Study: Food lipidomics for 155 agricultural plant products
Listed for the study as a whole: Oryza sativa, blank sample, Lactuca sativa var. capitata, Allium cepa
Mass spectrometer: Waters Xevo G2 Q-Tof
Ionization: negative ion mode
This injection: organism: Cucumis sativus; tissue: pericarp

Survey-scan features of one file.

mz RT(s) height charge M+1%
692.4442 471 4.1e2 - -
937.5573 471 4.1e2 - -
123.0571 471 3.8e2 - -
697.4793 471 3.8e2 - -
142.8847 471 3.4e2 - -
299.2030 472 5.6e2 - -
939.5398 472 2.2e2 - -
951.5110 472 2.6e2 - -
127.0523 472 2.5e2 - -
150.0666 472 2.2e2 - -
248.9250 472 2.0e2 - -
672.4689 472 5.9e2 - -
778.4268 472 3.1e2 - -
187.9396 473 2.8e2 - -
735.4673 473 2.1e2 - -
793.3819 474 2.0e2 - -
754.4375 474 4.3e2 1 39
219.8462 474 3.7e2 - -
195.8127 474 7.1e2 - -
868.6176 474 2.3e2 - -
197.8118 475 6.2e2 - -
299.2002 475 4.2e2 - -
142.8797 475 3.5e2 - -
322.7173 475 3.4e2 - -
255.8225 475 2.4e2 - -
951.5225 475 2.3e2 - -
670.4645 475 6.9e2 - -
199.8066 475 5.0e2 - -
121.0411 475 2.9e2 - -
734.4599 476 2.6e2 - -
146.9662 476 3.7e2 - -
938.5463 476 2.5e2 - -
137.0356 476 2.1e2 - -
754.4275 476 4.7e2 - -
672.4632 476 4.4e2 - -
692.4449 477 4.5e2 - -
320.7186 477 3.3e2 - -
134.0383 477 2.3e2 - -
101.9342 478 2.5e2 - -
756.4520 478 4.8e2 - -
